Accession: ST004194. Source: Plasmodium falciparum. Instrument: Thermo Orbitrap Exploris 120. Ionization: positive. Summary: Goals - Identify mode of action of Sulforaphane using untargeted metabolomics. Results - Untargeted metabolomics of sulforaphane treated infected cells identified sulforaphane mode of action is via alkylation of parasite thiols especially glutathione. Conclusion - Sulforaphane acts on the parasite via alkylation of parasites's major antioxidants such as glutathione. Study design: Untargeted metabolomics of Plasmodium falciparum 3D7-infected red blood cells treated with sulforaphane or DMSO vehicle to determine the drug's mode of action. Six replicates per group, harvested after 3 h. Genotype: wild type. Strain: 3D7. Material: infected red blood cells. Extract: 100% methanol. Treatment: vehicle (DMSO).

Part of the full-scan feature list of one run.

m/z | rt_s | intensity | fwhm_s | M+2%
428.276 | 1068 | 1.3e6 | 9 | -
222.149 | 1068 | 1.2e6 | 11 | -
238.180 | 1068 | 1.1e6 | 8 | -
223.097 | 1068 | 9.9e5 | 13 | -
228.196 | 1068 | 9.3e5 | 10 | -
177.055 | 1068 | 8.8e5 | 7 | -
253.191 | 1068 | 6.8e5 | 7 | -
331.002 | 1068 | 5.7e5 | 11 | -
388.212 | 1068 | 5.2e5 | 9 | -
438.369 | 1068 | 4.7e5 | 10 | -
372.066 | 1068 | 4.0e5 | 7 | -
348.217 | 1068 | 3.9e5 | 9 | -
205.086 | 1068 | 3.6e5 | 6 | -
291.243 | 1068 | 3.6e5 | 16 | -
271.227 | 1068 | 3.6e5 | 14 | -
304.248 | 1068 | 3.5e5 | 10 | -
343.332 | 1068 | 3.3e5 | 4 | -
111.055 | 1068 | 3.1e5 | 72 | -
285.181 | 1068 | 2.5e5 | 36 | -
316.285 | 1068 | 2.4e5 | 10 | -
327.008 | 1069 | 1.8e6 | 10 | -
227.167 | 1069 | 9.4e5 | 11 | -
228.149 | 1069 | 8.8e5 | 12 | -
158.154 | 1069 | 7.3e5 | 13 | -
542.395 | 1069 | 6.8e5 | 7 | -
280.263 | 1069 | 6.4e5 | 6 | -
100.112 | 1069 | 6.1e5 | 53 | -
412.797 | 1069 | 5.9e5 | 24 | -
254.175 | 1069 | 5.9e5 | 6 | -
224.164 | 1069 | 5.8e5 | 13 | -
223.181 | 1069 | 5.6e5 | 14 | -
235.180 | 1069 | 5.5e5 | 13 | -
296.258 | 1069 | 5.4e5 | 7 | -
288.253 | 1069 | 4.5e5 | 14 | -
163.075 | 1069 | 4.3e5 | 13 | -
411.322 | 1069 | 3.8e5 | 7 | -
255.232 | 1069 | 3.6e5 | 10 | -
254.248 | 1069 | 3.2e5 | 11 | -
244.227 | 1069 | 2.8e5 | 7 | -
263.212 | 1069 | 2.8e5 | 11 | -
216.196 | 1069 | 2.7e5 | 7 | -
209.154 | 1069 | 2.7e5 | 8 | -
178.035 | 1069 | 2.5e5 | 110 | -
355.259 | 1069 | 2.4e5 | 6 | -
192.138 | 1070 | 1.8e6 | 11 | -
616.177 | 1070 | 1.3e6 | 12 | -
413.289 | 1070 | 1.2e6 | 46 | -
290.186 | 1070 | 9.6e5 | 10 | -
286.310 | 1070 | 8.0e5 | 21 | -
624.236 | 1070 | 6.6e5 | 25 | 43
365.207 | 1070 | 6.2e5 | 25 | -
220.133 | 1070 | 6.1e5 | 11 | -
272.258 | 1070 | 5.8e5 | 12 | -
403.233 | 1070 | 5.8e5 | 16 | -
616.299 | 1070 | 5.2e5 | 7 | -
270.243 | 1070 | 5.0e5 | 6 | -
250.180 | 1070 | 4.8e5 | 12 | -
275.175 | 1070 | 4.6e5 | 11 | -
247.227 | 1070 | 4.3e5 | 15 | -
343.154 | 1070 | 4.3e5 | 12 | -
198.185 | 1070 | 4.1e5 | 8 | -
236.164 | 1070 | 3.9e5 | 16 | -
176.128 | 1070 | 3.7e5 | 38 | -
654.214 | 1070 | 3.4e5 | 5 | -
298.274 | 1070 | 3.3e5 | 11 | -
227.200 | 1070 | 3.1e5 | 11 | -
268.227 | 1070 | 2.6e5 | 5 | -
279.093 | 1070 | 2.4e5 | 10 | -
383.218 | 1071 | 1.7e6 | 19 | -
400.245 | 1071 | 1.5e6 | 28 | -
243.207 | 1071 | 1.2e6 | 14 | -
208.170 | 1071 | 1.1e6 | 17 | -
230.248 | 1071 | 1.0e6 | 14 | -
114.091 | 1071 | 9.4e5 | 20 | -
652.230 | 1071 | 6.7e5 | 4 | -
292.191 | 1071 | 6.1e5 | 15 | -
234.185 | 1071 | 5.7e5 | 12 | -
303.207 | 1071 | 5.2e5 | 16 | -
295.238 | 1071 | 4.7e5 | 9 | -
247.180 | 1071 | 4.4e5 | 14 | -
297.160 | 1071 | 3.7e5 | 11 | -
214.180 | 1071 | 3.7e5 | 11 | -
891.366 | 1071 | 3.5e5 | 5 | -
360.181 | 1071 | 3.3e5 | 9 | -
351.251 | 1071 | 2.5e5 | 8 | -
242.211 | 1071 | 2.3e5 | 10 | -
197.129 | 1072 | 8.8e5 | 9 | -
194.154 | 1072 | 6.6e5 | 13 | -
476.374 | 1072 | 6.3e5 | 10 | -
340.774 | 1072 | 5.9e5 | 6 | -
243.170 | 1072 | 5.8e5 | 23 | -
636.220 | 1072 | 5.4e5 | 6 | -
788.544 | 1072 | 5.0e5 | 8 | -
620.302 | 1072 | 4.4e5 | 7 | -
241.191 | 1072 | 4.2e5 | 8 | -
342.077 | 1072 | 4.2e5 | 13 | -
313.176 | 1072 | 4.0e5 | 7 | -
173.165 | 1072 | 3.3e5 | 7 | -
624.396 | 1073 | 5.3e5 | 8 | -
608.295 | 1073 | 5.3e5 | 5 | -
344.074 | 1073 | 3.4e5 | 7 | -
347.233 | 1073 | 2.8e5 | 7 | -
340.271 | 1074 | 7.4e5 | 16 | -
194.118 | 1074 | 7.3e5 | 101 | -
454.366 | 1074 | 6.9e5 | 9 | -
340.277 | 1074 | 6.0e5 | 11 | -
227.165 | 1074 | 5.9e5 | 10 | -
640.407 | 1074 | 5.3e5 | 5 | -
210.185 | 1074 | 5.0e5 | 16 | -
703.575 | 1074 | 4.8e5 | 14 | -
113.071 | 1074 | 4.4e5 | 27 | -
212.164 | 1074 | 4.2e5 | 12 | -
187.144 | 1074 | 3.5e5 | 17 | -
276.728 | 1074 | 3.5e5 | 14 | -
399.251 | 1074 | 3.4e5 | 10 | -
269.211 | 1074 | 3.3e5 | 16 | -
212.176 | 1074 | 3.3e5 | 11 | -
275.258 | 1074 | 3.2e5 | 10 | -
380.337 | 1074 | 3.0e5 | 8 | -
200.165 | 1074 | 2.9e5 | 10 | -
521.406 | 1074 | 2.9e5 | 6 | -
180.102 | 1074 | 2.7e5 | 10 | -
227.168 | 1075 | 1.6e6 | 19 | -
227.181 | 1075 | 1.5e6 | 8 | -
679.542 | 1075 | 1.4e6 | 5 | -
352.306 | 1075 | 1.2e6 | 19 | -
628.307 | 1075 | 9.3e5 | 9 | -
636.313 | 1075 | 8.2e5 | 6 | -
636.603 | 1075 | 7.6e5 | 7 | -
229.191 | 1075 | 6.2e5 | 14 | -
291.253 | 1075 | 6.2e5 | 21 | -
678.516 | 1075 | 5.1e5 | 9 | -
371.327 | 1075 | 4.1e5 | 11 | -
230.175 | 1075 | 4.1e5 | 17 | -
261.160 | 1075 | 4.0e5 | 8 | -
100.076 | 1075 | 4.0e5 | 96 | -
195.123 | 1075 | 4.0e5 | 203 | -
227.189 | 1075 | 3.6e5 | 6 | -
334.260 | 1075 | 3.5e5 | 13 | -
654.014 | 1075 | 3.2e5 | 7 | -
228.173 | 1076 | 1.6e6 | 36 | -
340.246 | 1076 | 1.3e6 | 28 | -
308.280 | 1076 | 9.7e5 | 23 | -
440.358 | 1076 | 8.0e5 | 22 | -
238.144 | 1076 | 7.4e5 | 13 | -
229.179 | 1076 | 7.1e5 | 12 | -
285.254 | 1076 | 5.4e5 | 13 | -
843.348 | 1076 | 5.3e5 | 6 | -
199.181 | 1076 | 5.1e5 | 14 | -
227.187 | 1076 | 5.1e5 | 24 | -
316.260 | 1076 | 4.1e5 | 5 | -
499.345 | 1076 | 3.4e5 | 11 | -
117.139 | 1076 | 3.4e5 | 6 | -
172.133 | 1076 | 3.3e5 | 14 | -
475.873 | 1077 | 7.2e5 | 14 | -
656.304 | 1077 | 6.4e5 | 7 | -
689.536 | 1077 | 5.1e5 | 10 | -
193.134 | 1077 | 3.6e5 | 99 | -
229.182 | 1078 | 1.4e6 | 32 | -
654.114 | 1078 | 1.1e6 | 10 | -
371.265 | 1078 | 1.1e6 | 35 | -
453.298 | 1078 | 7.8e5 | 9 | -
627.698 | 1078 | 6.2e5 | 12 | -
842.346 | 1078 | 4.4e5 | 14 | -
350.327 | 1078 | 3.5e5 | 11 | -
462.851 | 1079 | 1.9e6 | 26 | -
187.126 | 1079 | 8.8e5 | 16 | -
744.578 | 1079 | 3.4e5 | 7 | -
160.133 | 1079 | 3.2e5 | 5 | -
248.164 | 1079 | 1.6e6 | 24 | -
618.894 | 1079 | 7.2e5 | 6 | -
229.179 | 1079 | 5.5e5 | 11 | -
213.178 | 1079 | 4.2e5 | 10 | -
787.669 | 1079 | 4.1e5 | 14 | -
210.168 | 1079 | 4.0e5 | 19 | -
336.311 | 1079 | 3.3e5 | 16 | -
353.207 | 1079 | 3.0e5 | 16 | -
424.188 | 1079 | 2.8e5 | 6 | -
227.183 | 1080 | 1.7e6 | 37 | -
340.273 | 1080 | 1.3e6 | 23 | -
396.332 | 1080 | 1.2e6 | 18 | -
667.322 | 1080 | 1.1e6 | 17 | -
665.976 | 1080 | 8.8e5 | 9 | -
700.329 | 1080 | 6.1e5 | 8 | -
644.226 | 1080 | 4.5e5 | 7 | -
758.570 | 1080 | 3.7e5 | 15 | -
453.226 | 1080 | 3.6e5 | 6 | -
80.508 | 1080 | 3.5e5 | 12 | -
227.160 | 1080 | 3.1e5 | 14 | -
453.388 | 1081 | 8.9e5 | 8 | -
698.526 | 1081 | 7.8e5 | 25 | -
729.682 | 1081 | 6.6e5 | 11 | -
627.998 | 1081 | 6.6e5 | 9 | -
453.417 | 1082 | 4.9e5 | 11 | -
423.183 | 1083 | 1.7e6 | 25 | -
632.101 | 1083 | 1.3e6 | 12 | -
758.223 | 1083 | 9.5e5 | 12 | -
641.107 | 1083 | 8.7e5 | 12 | -
632.219 | 1083 | 7.2e5 | 14 | -
632.491 | 1083 | 7.0e5 | 13 | -
216.232 | 1083 | 6.8e5 | 28 | -
759.032 | 1083 | 6.4e5 | 9 | -
113.337 | 1083 | 6.4e5 | 9 | -
710.116 | 1083 | 4.1e5 | 5 | -
438.378 | 1083 | 3.5e5 | 9 | -
446.323 | 1084 | 1.9e6 | 26 | -
667.422 | 1084 | 1.7e6 | 5 | -
619.479 | 1084 | 1.7e6 | 24 | -
676.027 | 1084 | 1.6e6 | 12 | -
614.591 | 1084 | 1.2e6 | 5 | -
672.026 | 1084 | 1.2e6 | 10 | -
198.149 | 1084 | 9.3e5 | 29 | -
653.914 | 1084 | 8.7e5 | 7 | -
666.199 | 1084 | 8.6e5 | 10 | -
641.206 | 1084 | 8.3e5 | 13 | -
636.220 | 1084 | 7.0e5 | 5 | -
812.544 | 1084 | 6.8e5 | 28 | -
711.558 | 1084 | 5.2e5 | 11 | -
636.504 | 1085 | 2.0e6 | 7 | -
697.522 | 1085 | 1.8e6 | 23 | -
671.723 | 1085 | 1.7e6 | 7 | -
636.312 | 1085 | 1.5e6 | 4 | -
624.394 | 1085 | 1.1e6 | 5 | -
663.220 | 1085 | 9.4e5 | 9 | -
227.185 | 1085 | 8.4e5 | 35 | -
348.257 | 1085 | 7.3e5 | 21 | -
463.352 | 1085 | 7.3e5 | 17 | -
470.342 | 1085 | 6.5e5 | 23 | -
813.509 | 1085 | 6.2e5 | 7 | -
829.517 | 1085 | 5.8e5 | 5 | -
661.754 | 1085 | 5.4e5 | 8 | -
699.548 | 1085 | 4.5e5 | 6 | -
640.806 | 1086 | 1.6e6 | 8 | -
658.717 | 1086 | 1.5e6 | 11 | -
636.603 | 1086 | 1.5e6 | 8 | -
790.560 | 1086 | 1.4e6 | 29 | -
620.484 | 1086 | 1.2e6 | 20 | -
636.703 | 1086 | 1.2e6 | 6 | -
675.925 | 1086 | 1.2e6 | 7 | -
654.315 | 1086 | 9.8e5 | 10 | -
661.084 | 1086 | 8.8e5 | 5 | -
700.441 | 1086 | 8.8e5 | 17 | -
646.409 | 1086 | 5.5e5 | 11 | -
239.149 | 1086 | 5.4e5 | 11 | -
818.888 | 1086 | 5.2e5 | 9 | -
225.196 | 1086 | 4.8e5 | 18 | -
335.102 | 1086 | 4.3e5 | 5 | -
641.006 | 1087 | 1.8e6 | 7 | -
684.830 | 1087 | 1.5e6 | 11 | -
670.868 | 1087 | 1.4e6 | 5 | -
671.623 | 1087 | 1.4e6 | 12 | -
671.523 | 1087 | 1.3e6 | 10 | -
693.837 | 1087 | 1.3e6 | 6 | -
652.595 | 1087 | 1.0e6 | 8 | -
627.798 | 1087 | 9.9e5 | 9 | -
649.510 | 1087 | 9.3e5 | 5 | -
597.433 | 1087 | 9.1e5 | 9 | -
663.120 | 1087 | 8.9e5 | 13 | -
705.223 | 1087 | 8.6e5 | 5 | -
679.440 | 1087 | 8.6e5 | 21 | -
113.336 | 1087 | 7.7e5 | 10 | -
675.984 | 1087 | 7.7e5 | 5 | -
695.507 | 1087 | 7.5e5 | 17 | -
646.296 | 1087 | 7.2e5 | 9 | -
676.206 | 1087 | 7.1e5 | 12 | -
552.448 | 1087 | 6.1e5 | 16 | -
467.361 | 1087 | 4.6e5 | 8 | -
649.710 | 1088 | 2.1e6 | 8 | -
658.415 | 1088 | 2.0e6 | 5 | -
623.394 | 1088 | 1.7e6 | 5 | -
645.208 | 1088 | 1.4e6 | 8 | -
627.598 | 1088 | 1.3e6 | 16 | -
628.399 | 1088 | 1.3e6 | 15 | -
685.032 | 1088 | 1.3e6 | 11 | -
666.087 | 1088 | 1.2e6 | 8 | -
453.400 | 1088 | 1.2e6 | 11 | -
660.416 | 1088 | 1.2e6 | 12 | -
566.930 | 1088 | 1.1e6 | 6 | -
724.788 | 1088 | 9.5e5 | 10 | -
729.791 | 1088 | 7.6e5 | 5 | -
663.421 | 1088 | 7.0e5 | 7 | -
620.210 | 1088 | 6.3e5 | 9 | -
608.476 | 1088 | 5.1e5 | 8 | -
658.515 | 1089 | 2.2e6 | 7 | -
649.610 | 1089 | 1.5e6 | 13 | -
640.905 | 1089 | 1.3e6 | 15 | -
702.744 | 1089 | 1.2e6 | 8 | -
632.401 | 1089 | 1.2e6 | 17 | -
654.214 | 1089 | 1.1e6 | 14 | -
410.327 | 1089 | 1.1e6 | 10 | -
664.510 | 1089 | 9.4e5 | 9 | -
656.507 | 1089 | 7.5e5 | 15 | -
292.227 | 1089 | 5.2e5 | 15 | -
207.124 | 1089 | 3.9e5 | 21 | -
454.366 | 1089 | 2.3e6 | 5 | -
654.014 | 1089 | 2.1e6 | 7 | -
453.382 | 1089 | 2.0e6 | 12 | -
648.320 | 1089 | 1.8e6 | 8 | -
675.871 | 1089 | 1.7e6 | 10 | -
667.221 | 1089 | 1.5e6 | 10 | -
700.329 | 1089 | 1.5e6 | 7 | -
676.227 | 1089 | 1.4e6 | 9 | -
689.434 | 1089 | 1.1e6 | 10 | -
640.313 | 1089 | 1.1e6 | 14 | -
383.296 | 1089 | 1.0e6 | 12 | -
679.451 | 1089 | 9.9e5 | 11 | -
453.273 | 1089 | 9.5e5 | 9 | -
651.300 | 1089 | 8.6e5 | 6 | -
453.420 | 1089 | 8.2e5 | 14 | -
670.755 | 1089 | 8.1e5 | 13 | -
672.424 | 1089 | 7.8e5 | 9 | -
496.379 | 1089 | 7.3e5 | 15 | -
644.681 | 1089 | 6.6e5 | 10 | -
623.695 | 1089 | 4.6e5 | 6 | -
609.886 | 1089 | 4.6e5 | 8 | -
680.476 | 1090 | 2.3e6 | 25 | -
685.765 | 1090 | 1.9e6 | 8 | -
441.345 | 1090 | 1.4e6 | 22 | -
649.911 | 1090 | 1.3e6 | 14 | -
566.428 | 1090 | 1.3e6 | 19 | -
656.415 | 1090 | 1.1e6 | 10 | -
680.729 | 1090 | 1.1e6 | 9 | -
453.298 | 1090 | 1.1e6 | 17 | -
768.595 | 1090 | 1.0e6 | 19 | -
648.500 | 1090 | 9.8e5 | 9 | -
791.563 | 1090 | 9.5e5 | 28 | -
626.843 | 1090 | 7.5e5 | 6 | -
702.343 | 1090 | 5.6e5 | 7 | -
391.296 | 1090 | 4.8e5 | 27 | -
618.991 | 1090 | 4.1e5 | 8 | -
627.698 | 1091 | 1.5e6 | 5 | -
469.338 | 1091 | 1.4e6 | 15 | -
693.636 | 1091 | 1.2e6 | 6 | -
698.238 | 1091 | 1.2e6 | 5 | -
654.114 | 1091 | 1.0e6 | 10 | -
672.125 | 1091 | 9.5e5 | 8 | -
644.226 | 1092 | 2.0e6 | 8 | -
684.933 | 1092 | 1.8e6 | 11 | -
645.609 | 1092 | 1.7e6 | 6 | -
698.141 | 1092 | 1.6e6 | 14 | -
658.616 | 1092 | 1.5e6 | 8 | -
680.628 | 1092 | 1.5e6 | 15 | -
648.410 | 1092 | 1.4e6 | 12 | -
680.465 | 1092 | 1.3e6 | 18 | -
668.330 | 1092 | 1.0e6 | 14 | -
664.329 | 1092 | 1.0e6 | 11 | -
695.661 | 1092 | 9.1e5 | 10 | -
709.890 | 1092 | 8.8e5 | 9 | -
636.624 | 1092 | 8.6e5 | 8 | -
689.535 | 1092 | 8.5e5 | 7 | -
631.734 | 1092 | 8.0e5 | 13 | -
249.206 | 1092 | 7.8e5 | 21 | -
113.337 | 1092 | 7.8e5 | 8 | -
744.554 | 1092 | 7.7e5 | 23 | -
667.021 | 1092 | 5.4e5 | 5 | -
169.879 | 1092 | 5.1e5 | 20 | -
77.505 | 1092 | 4.6e5 | 20 | -
845.902 | 1092 | 4.5e5 | 8 | -
452.334 | 1092 | 4.2e5 | 14 | -
680.985 | 1092 | 4.0e5 | 7 | -
484.386 | 1093 | 2.3e6 | 26 | -
718.538 | 1093 | 2.0e6 | 24 | -
683.525 | 1093 | 1.6e6 | 20 | -
77.394 | 1093 | 1.5e6 | 23 | -
636.402 | 1093 | 1.4e6 | 11 | -
667.624 | 1093 | 1.4e6 | 12 | -
435.332 | 1093 | 1.3e6 | 15 | -
454.848 | 1093 | 1.3e6 | 33 | -
690.545 | 1093 | 1.2e6 | 5 | -
645.408 | 1093 | 1.2e6 | 13 | -
542.428 | 1093 | 1.1e6 | 21 | -
652.322 | 1093 | 1.1e6 | 5 | -
654.416 | 1093 | 1.1e6 | 9 | -
702.443 | 1093 | 1.0e6 | 10 | -
656.322 | 1093 | 9.8e5 | 4 | -
654.515 | 1093 | 8.2e5 | 6 | -
693.836 | 1093 | 8.0e5 | 5 | -
435.322 | 1093 | 7.6e5 | 16 | -
100.112 | 1093 | 7.3e5 | 23 | -
693.736 | 1093 | 6.7e5 | 11 | -
454.388 | 1093 | 5.8e5 | 18 | -
451.328 | 1093 | 5.2e5 | 6 | -
137.346 | 1093 | 4.4e5 | 17 | -
386.265 | 1093 | 4.1e5 | 10 | -
442.348 | 1093 | 3.9e5 | 17 | -
676.428 | 1094 | 2.2e6 | 5 | -
663.020 | 1094 | 2.0e6 | 5 | -
649.811 | 1094 | 1.9e6 | 8 | -
662.918 | 1094 | 1.7e6 | 8 | -
680.013 | 1094 | 1.5e6 | 14 | -
685.544 | 1094 | 1.5e6 | 4 | -
202.217 | 1094 | 1.2e6 | 7 | -
717.467 | 1094 | 1.0e6 | 23 | -
705.222 | 1094 | 1.0e6 | 5 | -
654.315 | 1094 | 1.0e6 | 5 | -
645.107 | 1094 | 8.0e5 | 6 | -
715.117 | 1094 | 7.3e5 | 7 | -
308.280 | 1094 | 7.3e5 | 5 | -
539.417 | 1094 | 5.5e5 | 15 | -
768.554 | 1094 | 5.3e5 | 8 | -
